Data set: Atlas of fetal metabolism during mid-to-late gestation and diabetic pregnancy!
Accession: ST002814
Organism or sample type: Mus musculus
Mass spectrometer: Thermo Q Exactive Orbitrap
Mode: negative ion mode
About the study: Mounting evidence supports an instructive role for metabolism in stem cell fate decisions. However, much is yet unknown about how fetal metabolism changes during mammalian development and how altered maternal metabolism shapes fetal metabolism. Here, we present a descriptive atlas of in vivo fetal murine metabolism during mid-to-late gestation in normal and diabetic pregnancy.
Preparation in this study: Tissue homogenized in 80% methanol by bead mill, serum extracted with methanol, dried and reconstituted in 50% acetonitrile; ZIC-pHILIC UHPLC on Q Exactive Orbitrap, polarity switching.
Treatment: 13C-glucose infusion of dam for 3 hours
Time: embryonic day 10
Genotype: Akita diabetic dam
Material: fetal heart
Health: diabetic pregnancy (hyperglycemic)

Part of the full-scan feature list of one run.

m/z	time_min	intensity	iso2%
155.0332	7.85	6.4e4	-
210.0394	7.85	5.9e4	-
146.0199	7.85	5.9e4	-
469.1239	7.85	5.7e4	-
357.1322	7.85	5.2e4	-
146.0682	7.85	5.2e4	-
329.0291	7.85	4.9e4	-
320.0096	7.85	4.7e4	-
222.0030	7.85	4.1e4	-
475.1444	7.85	4.1e4	-
139.0385	7.85	3.8e4	-
158.9919	7.85	3.5e4	-
146.0162	7.85	3.4e4	-
230.0195	7.85	2.8e4	-
151.0384	7.85	1.8e4	-
130.0404	7.90	4.2e5	-
129.0370	7.90	3.2e5	-
103.0578	7.90	3.2e5	-
152.0006	7.90	2.0e5	-
168.0262	7.90	1.5e5	-
293.0977	7.90	1.2e5	-
204.0499	7.90	1.1e5	-
315.0796	7.90	1.1e5	-
76.9685	7.90	9.3e4	-
183.0282	7.90	9.3e4	-
302.0439	7.90	8.5e4	-
182.9546	7.90	7.5e4	-
295.1044	7.90	6.6e4	-
96.9770	7.90	6.5e4	-
316.0829	7.90	5.9e4	-
170.0329	7.90	5.7e4	-
243.0611	7.90	5.2e4	-
294.1010	7.90	5.2e4	-
240.0501	7.90	4.4e4	-
110.0232	7.90	4.3e4	-
105.0645	7.90	3.8e4	-
301.1139	7.90	3.8e4	-
106.0404	7.90	3.8e4	-
247.0923	7.90	3.7e4	-
287.1000	7.90	3.4e4	-
